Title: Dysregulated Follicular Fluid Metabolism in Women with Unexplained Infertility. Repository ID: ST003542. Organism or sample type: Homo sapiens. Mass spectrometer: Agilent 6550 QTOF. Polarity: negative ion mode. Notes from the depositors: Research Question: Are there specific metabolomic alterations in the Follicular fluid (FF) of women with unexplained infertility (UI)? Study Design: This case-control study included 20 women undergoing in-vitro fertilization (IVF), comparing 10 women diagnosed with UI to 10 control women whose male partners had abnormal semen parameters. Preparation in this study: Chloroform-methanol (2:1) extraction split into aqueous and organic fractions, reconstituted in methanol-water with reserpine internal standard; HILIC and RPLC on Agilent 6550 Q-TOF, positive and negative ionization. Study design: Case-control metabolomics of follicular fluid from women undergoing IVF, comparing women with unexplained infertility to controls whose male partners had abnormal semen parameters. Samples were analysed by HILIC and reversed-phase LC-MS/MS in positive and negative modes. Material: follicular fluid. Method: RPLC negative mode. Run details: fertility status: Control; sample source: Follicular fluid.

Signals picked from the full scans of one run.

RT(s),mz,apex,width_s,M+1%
102,211.9941,9.0e2,20,-
102,118.9364,8.9e2,37,-
102,380.0498,7.6e2,17,-
102,101.9502,6.7e2,23,-
102,654.8839,5.5e2,20,-
105,170.8781,3.0e3,51,-
105,292.8110,1.4e3,36,-
105,352.7651,8.9e2,30,-
105,312.8783,8.2e2,18,-
105,172.9199,7.5e2,8,-
105,141.8647,7.2e2,20,-
105,376.9813,6.3e2,17,-
105,216.9830,6.1e2,27,-
105,158.9157,5.5e2,12,-
105,350.7650,5.5e2,19,-
105,286.9831,5.4e2,12,-
105,532.8622,3.6e2,12,-
106,159.8550,9.3e2,58,-
106,272.7919,9.0e2,27,-
106,544.0030,5.4e2,18,-
106,209.8282,4.7e2,14,-
106,390.9867,4.4e2,19,-
106,445.0307,4.3e2,13,-
107,205.8312,9.5e2,8,-
107,230.8334,8.9e2,49,-
107,254.9749,8.0e2,13,-
107,266.9839,7.7e2,11,-
107,254.8498,5.6e2,17,-
107,175.8341,5.1e2,27,-
107,132.9167,5.0e2,54,-
107,320.7360,5.0e2,29,-
107,194.9848,4.8e2,10,-
108,216.9026,2.5e3,28,-
108,321.0094,7.8e2,14,-
108,186.8505,7.2e2,15,-
108,229.0474,6.1e2,11,-
108,164.9945,5.9e2,13,-
109,232.9187,7.3e2,14,-
109,202.7971,6.5e2,30,-
109,214.8583,5.8e2,22,-
